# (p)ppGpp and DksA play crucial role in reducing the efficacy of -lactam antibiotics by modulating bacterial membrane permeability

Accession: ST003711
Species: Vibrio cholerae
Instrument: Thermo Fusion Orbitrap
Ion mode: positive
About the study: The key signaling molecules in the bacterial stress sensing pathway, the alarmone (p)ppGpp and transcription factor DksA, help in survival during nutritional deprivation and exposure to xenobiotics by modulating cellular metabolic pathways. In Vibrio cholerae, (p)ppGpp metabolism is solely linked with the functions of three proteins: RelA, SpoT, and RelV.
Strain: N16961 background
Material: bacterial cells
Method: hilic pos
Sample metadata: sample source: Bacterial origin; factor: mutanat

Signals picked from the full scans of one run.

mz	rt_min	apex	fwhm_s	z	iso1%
200.128	17.97	7.2e3	68	-	-
372.830	17.97	5.4e3	68	-	-
187.133	17.97	5.3e3	149	-	-
288.225	18.00	1.4e4	309	-	-
153.091	18.00	6.7e3	217	-	-
137.107	18.00	5.9e3	303	-	-
368.862	18.00	5.5e3	121	-	-
151.112	18.03	6.6e3	128	-	-
433.242	18.03	5.8e3	64	-	-
142.035	18.06	1.5e4	302	-	-
125.096	18.06	9.1e3	165	-	-
118.069	18.06	8.2e3	16	-	-
142.086	18.06	5.3e3	71	-	-
268.831	18.09	1.1e4	167	-	-
124.024	18.09	6.9e3	359	-	-
122.060	18.09	5.4e3	128	-	-
572.677	18.09	5.2e3	14	-	-
141.164	18.12	2.1e4	752	-	-
217.107	18.12	1.8e4	658	-	-
185.154	18.12	1.0e4	217	-	-
73.065	18.12	8.8e3	172	-	-
213.185	18.12	7.9e3	264	-	-
195.088	18.12	6.2e3	92	-	-
170.118	18.12	5.7e3	199	-	-
155.107	18.15	8.8e3	193	-	-
331.284	18.15	7.1e3	130	-	-
169.122	18.18	9.0e3	233	-	-
171.138	18.20	1.6e4	259	-	-
195.123	18.20	8.5e3	9	-	-
306.243	18.20	7.1e3	344	-	-
262.978	18.20	5.2e3	67	-	-
227.201	18.23	8.0e3	163	-	-
447.117	18.26	2.3e4	218	-	-
81.070	18.26	1.2e4	232	-	-
111.081	18.26	8.2e3	186	-	-
109.101	18.26	6.8e3	186	-	-
255.232	18.29	1.6e4	170	-	-
256.191	18.29	6.6e3	92	-	-
237.185	18.29	5.5e3	34	-	-
125.043	18.29	5.5e3	64	-	-
